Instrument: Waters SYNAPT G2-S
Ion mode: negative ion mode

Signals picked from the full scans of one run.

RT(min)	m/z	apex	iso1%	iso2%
3.75	402.150	1.9e2	-	-
3.75	514.300	1.8e2	-	-
3.75	315.192	1.7e2	-	-
3.75	397.145	1.7e2	-	-
3.75	101.993	1.4e2	-	-
3.75	513.286	1.4e2	-	-
3.75	265.111	1.3e2	-	-
3.80	351.244	3.4e2	-	-
3.80	463.290	3.2e2	-	-
3.80	267.235	3.0e2	-	-
3.80	413.180	2.7e2	-	-
3.80	492.337	2.4e2	-	-
3.80	223.137	2.3e2	-	-
3.80	1017.572	2.0e2	-	-
3.80	287.185	2.0e2	-	-
3.80	253.087	2.0e2	-	-
3.80	331.117	1.9e2	-	-
3.80	379.204	1.8e2	-	-
3.80	393.221	1.8e2	-	-
3.80	197.161	1.7e2	-	-
3.80	290.139	1.7e2	-	-
3.80	179.009	1.6e2	-	-
3.85	357.154	3.5e2	-	-
3.85	585.330	2.8e2	-	-
3.85	485.326	2.5e2	-	-
3.85	286.144	2.4e2	-	-
3.85	1031.495	2.2e2	-	-
3.85	569.270	2.1e2	-	-
3.85	300.260	1.9e2	-	-
3.85	156.904	1.5e2	-	-
3.93	156.990	2.6e2	-	-
3.93	171.074	2.1e2	-	-
3.93	413.224	2.0e2	-	-
3.93	441.185	2.0e2	-	-
3.93	429.270	2.0e2	-	-
3.93	378.146	1.9e2	-	-
3.93	181.025	1.8e2	-	-
3.93	134.057	1.7e2	-	-
3.93	285.243	1.6e2	-	-
3.93	153.982	1.6e2	-	-
3.93	251.019	1.5e2	-	-
3.98	180.997	2.9e2	-	-
3.98	395.234	2.6e2	-	-
3.98	612.275	2.5e2	-	-
3.98	469.262	1.8e2	-	-
3.98	129.986	1.4e2	-	-
4.03	354.141	2.6e2	-	-
4.03	225.154	2.5e2	-	-
4.03	180.999	2.3e2	-	-
4.03	835.422	2.2e2	-	-
4.03	267.125	2.2e2	-	-
4.03	160.984	2.2e2	-	-
4.03	161.022	2.1e2	-	-
4.03	641.385	1.9e2	-	-
4.03	599.346	1.8e2	-	-
4.03	117.930	1.8e2	-	-
4.08	142.990	2.4e2	-	-
4.08	471.313	2.4e2	-	-
4.08	242.083	2.3e2	-	-
4.08	212.916	2.3e2	-	-
4.08	84.950	2.2e2	-	-
4.08	510.288	1.8e2	-	-
4.13	613.359	3.3e2	-	-
4.13	503.295	2.8e2	-	-
4.13	474.265	2.1e2	-	-
4.13	209.160	2.0e2	-	-
4.13	159.076	1.8e2	-	-
4.13	323.121	1.8e2	-	-
4.13	817.447	1.5e2	-	-
4.18	499.340	2.9e2	-	-
4.18	143.998	2.0e2	-	-
4.18	199.032	1.9e2	-	-
4.23	1065.562	3.5e2	-	-
4.23	505.331	3.2e2	-	-
4.23	249.037	2.6e2	-	-
4.23	395.242	2.6e2	-	-
4.23	669.413	2.5e2	-	-
4.23	157.940	2.2e2	-	-
4.23	473.294	1.8e2	-	-
4.23	239.034	1.6e2	-	-
4.23	655.400	1.6e2	-	-
4.28	343.202	2.5e2	-	-
4.28	323.217	2.3e2	-	-
4.28	301.164	2.1e2	-	-
4.28	211.139	1.9e2	-	-
4.28	214.150	1.4e2	-	-
4.33	519.345	3.4e2	-	-
4.33	950.598	3.4e2	-	-
4.33	369.164	3.0e2	-	-
4.33	230.990	2.9e2	-	-
4.33	345.129	2.6e2	-	-
4.33	84.950	2.2e2	-	-
4.41	353.155	3.6e2	-	-
4.41	342.192	2.7e2	-	-
4.41	251.097	2.1e2	-	-
4.41	669.418	1.9e2	-	-
4.41	292.984	1.6e2	-	-
4.46	297.017	2.8e2	-	-
4.46	468.198	2.5e2	-	-
4.46	401.110	2.1e2	-	-
